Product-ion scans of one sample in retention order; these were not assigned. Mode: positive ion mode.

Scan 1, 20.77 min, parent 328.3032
#MZ, rel. int.
62.060, 100.0
71.085, 36.3
311.293, 33.2
85.101, 33.0
310.306, 25.0
95.084, 21.5
109.103, 12.2
83.085, 9.8
81.070, 8.7
312.299, 6.6
97.102, 6.3
67.053, 6.1
111.115, 4.0
123.121, 3.9
86.102, 3.7
57.071, 3.4
69.070, 3.1
313.318, 3.1
96.091, 2.6
63.062, 2.4
267.262, 2.4
137.130, 2.2
291.255, 2.1
310.242, 2.1
110.104, 1.9
99.123, 1.9
137.158, 1.9

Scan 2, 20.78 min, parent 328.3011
#MZ, rel. int.
62.060, 100.0
71.085, 36.4
85.100, 28.5
310.311, 22.8
311.295, 22.1
95.087, 15.5
83.083, 11.5
81.067, 10.4
97.101, 10.4
109.100, 9.1
67.052, 6.4
312.301, 5.9
123.117, 5.8
63.063, 5.6
69.069, 5.5
111.114, 4.3
99.114, 3.6
96.088, 3.1
86.103, 3.0

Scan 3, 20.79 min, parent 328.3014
#MZ, rel. int.
62.060, 100.0
71.085, 30.4
310.311, 30.2
85.103, 28.4
311.293, 24.7
95.086, 20.8
109.100, 20.1
81.070, 12.0
97.101, 8.5
312.299, 7.1
123.117, 6.3
83.086, 6.2
69.067, 5.3
67.058, 5.0
63.063, 4.9
72.088, 4.1
137.131, 3.7
113.131, 3.6
111.115, 3.3
68.056, 2.9
152.167, 2.8

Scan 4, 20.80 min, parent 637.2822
#MZ, rel. int.
581.239, 100.0
582.239, 33.1
525.211, 11.2
525.175, 8.0
393.084, 7.6
229.225, 4.7
583.244, 4.6
526.180, 4.4
588.864, 3.6
131.076, 3.5
583.338, 3.5

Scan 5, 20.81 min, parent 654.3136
#MZ, rel. int.
637.302, 100.0
638.320, 34.9
581.236, 26.0
328.318, 13.4
406.062, 12.0
639.286, 10.0
582.251, 6.4
583.246, 4.6

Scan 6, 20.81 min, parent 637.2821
#MZ, rel. int.
581.241, 100.0
582.241, 35.4
525.175, 12.0
393.087, 6.0
583.251, 5.0
583.338, 3.5
313.278, 3.2
469.122, 3.1
239.043, 3.0
531.754, 3.0

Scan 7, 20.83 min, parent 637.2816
#MZ, rel. int.
581.239, 100.0
582.249, 39.9
525.167, 8.5
393.072, 7.1
337.021, 5.5
581.489, 5.4
525.223, 5.4
201.182, 4.6
273.243, 4.3
301.206, 3.7
135.127, 3.6

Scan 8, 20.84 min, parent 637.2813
#MZ, rel. int.
581.241, 100.0
582.231, 24.8
525.185, 9.6
583.228, 8.2
143.105, 6.3
393.074, 6.3
301.213, 5.1
489.086, 4.8
319.204, 4.7

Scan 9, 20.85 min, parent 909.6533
#MZ, rel. int.
455.347, 100.0
409.343, 82.5
437.339, 49.6
456.355, 34.8
410.347, 25.5
457.378, 9.2
438.343, 7.6
164.140, 7.2
205.175, 7.0
203.180, 6.6
247.188, 6.3
175.149, 6.1
411.346, 5.9
177.164, 5.4

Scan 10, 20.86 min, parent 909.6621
#MZ, rel. int.
455.348, 100.0
409.342, 54.4
456.350, 34.2
437.332, 30.6
410.348, 17.9
438.346, 10.6
205.157, 9.7
411.354, 7.7
391.337, 7.6
177.176, 5.6
457.345, 5.1
247.169, 4.7
203.172, 4.0
236.196, 3.4
590.317, 3.4
207.182, 3.2

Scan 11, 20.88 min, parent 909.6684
#MZ, rel. int.
455.353, 100.0
409.342, 86.1
456.355, 36.3
437.337, 28.1
410.349, 26.1
438.332, 15.1
205.160, 12.5
391.332, 8.5
411.366, 8.2
249.181, 7.1
457.364, 6.9
177.176, 4.3
439.364, 3.5
191.165, 3.3
189.164, 3.0

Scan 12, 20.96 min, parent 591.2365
#MZ, rel. int.
589.237, 100.0

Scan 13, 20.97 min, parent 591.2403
#MZ, rel. int.
589.227, 100.0

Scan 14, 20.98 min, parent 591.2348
#MZ, rel. int.
591.249, 100.0
590.516, 4.4
591.462, 3.9
590.211, 3.7

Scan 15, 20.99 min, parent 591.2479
#MZ, rel. int.
591.254, 100.0
379.493, 3.5
537.365, 3.3

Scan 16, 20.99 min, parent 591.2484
#MZ, rel. int.
200.150, 100.0

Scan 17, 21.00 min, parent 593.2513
#MZ, rel. int.
591.263, 100.0
591.344, 35.9

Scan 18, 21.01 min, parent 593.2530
#MZ, rel. int.
591.251, 100.0
84.080, 14.0
440.254, 11.5
577.173, 11.1
538.355, 10.2
341.196, 10.0

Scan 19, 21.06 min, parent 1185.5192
#MZ, rel. int.
593.270, 100.0
594.279, 47.1
595.282, 10.9
591.263, 3.3
530.204, 2.3
596.310, 2.3

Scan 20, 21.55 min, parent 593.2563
#MZ, rel. int.
161.157, 100.0
533.252, 95.2
255.199, 92.1
319.175, 79.4
534.261, 77.8

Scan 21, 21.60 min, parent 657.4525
#MZ, rel. int.
603.435, 100.0
285.220, 36.4
604.447, 35.9
273.218, 30.0
301.216, 29.2
255.210, 22.3
257.227, 14.2
596.163, 11.7
302.220, 9.3
199.144, 8.9
127.110, 7.3
605.445, 6.8
319.225, 6.7
597.160, 6.6
274.228, 6.3
175.077, 6.2
621.454, 6.1
145.102, 5.7
187.146, 5.4
286.222, 5.1
604.599, 5.0
283.200, 4.7
147.150, 4.5
85.106, 4.4
162.133, 4.4
622.473, 4.3
143.083, 4.0
245.154, 4.0
109.099, 3.8
90.067, 3.6
526.770, 3.6
149.126, 3.6
655.191, 3.6
201.156, 3.5

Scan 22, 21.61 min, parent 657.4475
#MZ, rel. int.
603.435, 100.0
604.436, 57.5
273.219, 28.7
285.220, 28.4
301.218, 22.5
255.210, 20.1
319.234, 13.9
257.229, 11.1
302.211, 10.2
596.163, 9.7
605.442, 9.1
145.100, 7.3
131.086, 6.8
596.229, 6.3
286.222, 6.1
267.208, 5.9
199.147, 4.8
219.146, 4.4
256.221, 4.3
274.226, 4.3
621.427, 4.2
585.444, 4.1
109.100, 3.8
303.210, 3.8
603.629, 3.6
226.800, 3.5
283.209, 3.5
187.144, 3.4
245.303, 3.4
254.192, 3.4
179.106, 3.3
605.565, 3.3
175.110, 3.3
230.159, 3.3
622.450, 3.3
172.123, 3.2

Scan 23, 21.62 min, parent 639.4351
#MZ, rel. int.
603.435, 100.0
273.219, 66.9
285.218, 45.1
301.226, 40.7
255.209, 39.7
604.442, 35.2
149.132, 32.9
274.233, 28.9
257.222, 28.4
145.102, 27.0
319.242, 26.7
245.146, 22.2
201.174, 20.8
621.428, 20.3
302.214, 20.1
93.068, 17.7
605.425, 16.6
187.149, 15.8
121.102, 15.4
151.100, 15.4
136.121, 15.1
175.113, 14.7
161.138, 14.4
109.099, 13.9
239.191, 13.9
117.069, 13.7
286.228, 13.7
585.413, 13.7
258.237, 13.5
219.165, 13.0
123.080, 12.8
105.068, 12.5
109.058, 12.5
623.449, 12.3
267.200, 11.8

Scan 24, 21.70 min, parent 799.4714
#MZ, rel. int.
303.234, 100.0
304.238, 28.8
285.221, 25.5
268.208, 7.7
497.287, 7.3
267.204, 7.1
267.250, 5.7
259.202, 5.6
153.130, 5.5
678.565, 5.5

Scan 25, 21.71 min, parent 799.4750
#MZ, rel. int.
303.230, 100.0
304.237, 23.1
267.212, 10.9
285.222, 8.1
497.263, 7.9
286.223, 7.3
257.213, 6.9
539.390, 5.3
227.169, 4.7
143.085, 4.5
199.139, 4.5
268.212, 4.5
109.108, 4.3
305.247, 4.3
149.136, 4.3
183.120, 4.1

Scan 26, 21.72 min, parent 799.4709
#MZ, rel. int.
303.233, 100.0
304.233, 26.3
285.218, 20.3
267.206, 10.5
259.210, 5.6
271.234, 5.1
199.185, 5.0
123.084, 4.9
227.182, 4.9
497.278, 4.8
109.100, 4.7
393.245, 4.5

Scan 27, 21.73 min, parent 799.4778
#MZ, rel. int.
303.229, 100.0
304.235, 23.5
285.216, 11.7
95.086, 11.1
267.212, 10.4
497.260, 9.3
179.134, 8.5
125.094, 7.3
260.204, 6.9
637.449, 5.4
205.169, 4.9
241.193, 4.6
273.233, 4.6
109.072, 4.5
227.183, 4.5

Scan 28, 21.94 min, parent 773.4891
#MZ, rel. int.
611.461, 100.0
612.469, 38.7
335.258, 21.0
773.486, 16.4
259.204, 12.7
333.235, 10.3
756.551, 9.1
613.467, 8.1
755.496, 7.6
421.258, 7.1
593.492, 7.0
497.276, 6.9
133.107, 6.6
489.352, 6.3
730.801, 6.3
336.316, 6.1
477.283, 6.1
334.240, 5.8
612.619, 5.7
261.234, 5.3
719.471, 5.2
260.203, 5.1
597.216, 4.9

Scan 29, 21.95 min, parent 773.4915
#MZ, rel. int.
611.464, 100.0
612.462, 50.0
335.249, 27.5
773.499, 17.3
613.462, 15.2
259.208, 15.1
333.236, 9.0
737.475, 7.8
755.476, 6.9
612.676, 6.5
678.474, 6.3
399.293, 6.2
121.111, 5.7
503.359, 5.5
611.732, 5.4
719.495, 5.1
502.374, 5.0
133.100, 4.8
719.599, 4.8
756.503, 4.6
337.273, 4.5
161.135, 4.4
635.459, 4.3
303.221, 4.2
95.063, 4.2
474.834, 4.2
519.475, 4.2
593.441, 4.2
260.209, 4.0
594.465, 4.0
336.263, 3.9

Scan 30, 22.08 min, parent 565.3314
#MZ, rel. int.
429.218, 100.0
430.223, 26.2
343.221, 7.0
324.126, 6.5
387.773, 6.3
521.283, 5.6
430.135, 5.2
127.057, 4.9

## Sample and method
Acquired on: micrOTOF-Q II
Sample: run type: pooled QC
Dataset: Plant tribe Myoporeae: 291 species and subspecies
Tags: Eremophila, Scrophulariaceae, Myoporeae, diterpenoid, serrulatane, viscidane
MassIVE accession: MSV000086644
